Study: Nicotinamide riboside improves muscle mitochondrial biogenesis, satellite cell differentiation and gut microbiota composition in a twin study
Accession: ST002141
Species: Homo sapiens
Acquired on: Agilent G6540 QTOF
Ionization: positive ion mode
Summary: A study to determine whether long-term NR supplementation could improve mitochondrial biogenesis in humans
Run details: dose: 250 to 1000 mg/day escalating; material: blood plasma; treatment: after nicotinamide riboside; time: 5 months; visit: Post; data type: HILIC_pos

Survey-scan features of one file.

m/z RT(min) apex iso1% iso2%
378.322 6.85 3.8e2 - -
210.161 6.85 3.7e2 - -
123.085 6.86 1.2e3 - -
382.379 6.86 8.5e2 - -
325.198 6.86 4.8e2 - -
316.318 6.86 4.6e2 - -
116.071 6.86 3.9e2 - -
205.082 6.87 7.3e2 - -
485.994 6.87 4.9e2 - -
385.350 6.88 4.3e2 - -
152.118 6.88 4.1e2 - -
357.252 6.88 3.8e2 - -
64.016 6.89 1.0e3 - -
226.160 6.89 7.2e2 - -
322.285 6.89 5.6e2 - -
184.145 6.89 4.7e2 - -
312.361 6.89 4.1e2 - -
468.968 6.90 8.9e2 - -
229.198 6.90 4.9e2 - -
470.969 6.90 4.5e2 - -
213.197 6.90 4.0e2 - -
122.054 6.91 9.0e2 - -
344.227 6.91 4.0e2 - -
266.226 6.91 3.9e2 - -
208.134 6.92 7.2e2 - -
212.146 6.92 5.6e2 - -
340.352 6.92 5.0e2 - -
336.320 6.92 4.2e2 - -
556.442 6.93 7.2e2 - -
157.134 6.93 5.6e2 - -
226.181 6.93 5.1e2 - -
312.326 6.93 5.0e2 - -
308.290 6.93 4.6e2 - -
167.013 6.94 6.3e2 - -
162.112 6.94 5.9e2 - -
256.172 6.94 4.0e2 - -
436.341 6.95 1.0e3 - -
276.197 6.95 8.7e2 - -
239.148 6.95 6.9e2 - -
152.116 6.95 4.2e2 - -
428.381 6.95 3.9e2 - -
425.367 6.96 5.8e2 - -
112.040 6.96 4.5e2 - -
124.038 6.96 4.1e2 - -
243.287 6.97 5.1e2 - -
349.093 6.97 4.5e2 - -
200.041 6.98 1.5e3 - -
365.066 6.98 1.0e3 - -
524.068 6.98 6.5e2 - -
501.080 6.98 5.9e2 - -
375.067 6.98 5.5e2 - -
239.151 6.98 5.3e2 - -
384.398 6.98 4.7e2 - -
502.086 6.99 1.3e3 39 -
373.068 6.99 8.3e2 - -
227.155 6.99 6.3e2 - -
195.185 6.99 6.2e2 - -
387.048 6.99 6.0e2 - -
217.999 6.99 5.8e2 - -
157.170 6.99 5.5e2 - -
377.093 6.99 4.9e2 - -
162.130 7.00 1.0e3 - -
203.062 7.01 6.1e2 - -
90.935 7.01 4.3e2 - -
256.001 7.01 4.3e2 - -
198.159 7.01 4.0e2 - -
199.131 7.02 7.6e2 - -
675.678 7.02 4.2e2 - -
111.056 7.03 6.0e2 - -
584.474 7.03 5.1e2 - -
223.988 7.03 4.5e2 - -
251.184 7.03 4.1e2 - -
225.131 7.05 8.0e2 - -
130.159 7.06 2.1e3 - -
126.108 7.06 4.4e2 - -
557.448 7.06 3.9e2 - -
276.196 7.07 7.5e2 - -
238.093 7.07 4.7e2 - -
565.571 7.07 4.6e2 - -
707.487 7.09 5.3e2 - -
162.122 7.09 5.1e2 - -
537.536 7.10 8.4e2 42 -
125.986 7.10 5.6e2 - -
158.964 7.10 4.5e2 - -
384.402 7.10 3.9e2 - -
340.349 7.10 3.8e2 - -
288.290 7.11 1.4e3 30 -
308.295 7.11 6.6e2 - -
336.315 7.12 5.2e2 - -
679.510 7.12 4.5e2 - -
272.234 7.12 4.4e2 - -
398.374 7.13 3.9e2 - -
349.231 7.14 1.7e3 - -
116.071 7.14 1.1e3 - -
130.098 7.14 1.0e3 - -
184.985 7.14 9.6e2 - -
371.214 7.14 8.9e2 - -
212.144 7.14 6.0e2 - -
311.314 7.14 5.4e2 - -
195.186 7.14 4.5e2 - -
